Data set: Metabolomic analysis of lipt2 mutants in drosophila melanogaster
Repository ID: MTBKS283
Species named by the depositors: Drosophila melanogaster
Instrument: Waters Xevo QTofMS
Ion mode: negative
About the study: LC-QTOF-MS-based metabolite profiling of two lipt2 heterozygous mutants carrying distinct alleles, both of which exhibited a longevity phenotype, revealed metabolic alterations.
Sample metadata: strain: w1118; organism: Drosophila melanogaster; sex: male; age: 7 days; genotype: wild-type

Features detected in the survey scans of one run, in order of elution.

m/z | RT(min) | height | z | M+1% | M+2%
102.958 | 13.59 | 1.2e1 | - | - | -
125.039 | 13.59 | 6.1e0 | - | - | -
130.951 | 13.59 | 4.0e0 | - | - | -
89.022 | 13.60 | 1.3e1 | - | - | -
70.939 | 13.60 | 2.1e0 | - | - | -
142.293 | 13.61 | 2.0e0 | - | - | -
157.093 | 13.62 | 5.1e0 | - | - | -
158.990 | 13.65 | 9.1e0 | - | - | -
105.020 | 13.66 | 6.1e0 | - | - | -
184.991 | 13.67 | 2.0e0 | - | - | -
312.973 | 13.68 | 7.1e0 | - | - | -
96.968 | 13.69 | 5.1e0 | - | - | -
144.973 | 13.69 | 5.1e0 | - | - | -
100.931 | 13.72 | 9.2e0 | - | - | -
87.047 | 13.73 | 5.1e0 | - | - | -
157.994 | 13.73 | 5.1e0 | - | - | -
99.046 | 13.73 | 3.0e0 | - | - | -
377.095 | 13.74 | 5.7e0 | - | - | -
209.002 | 13.75 | 7.0e0 | - | - | -
125.046 | 13.78 | 6.1e0 | - | - | -
114.063 | 13.79 | 3.0e0 | - | - | -
243.166 | 13.79 | 2.0e0 | - | - | -
217.001 | 13.80 | 7.1e0 | - | - | -
703.277 | 13.80 | 5.1e0 | - | - | -
61.017 | 13.80 | 4.1e0 | - | - | -
116.970 | 13.82 | 6.1e0 | - | - | -
179.054 | 13.82 | 4.1e0 | - | - | -
143.987 | 13.83 | 4.5e0 | - | - | -
142.437 | 13.83 | 3.0e0 | - | - | -
60.019 | 13.85 | 7.1e0 | - | - | -
156.105 | 13.85 | 3.0e0 | - | - | -
102.954 | 13.86 | 8.1e0 | - | - | -
99.006 | 13.86 | 5.1e0 | - | - | -
201.143 | 13.86 | 3.0e0 | - | - | -
281.132 | 13.86 | 3.0e0 | - | - | -
99.047 | 13.86 | 3.0e0 | - | - | -
113.988 | 13.87 | 5.1e0 | - | - | -
103.041 | 13.87 | 4.1e0 | - | - | -
60.103 | 13.90 | 2.6e0 | - | - | -
128.954 | 13.92 | 1.1e1 | - | - | -
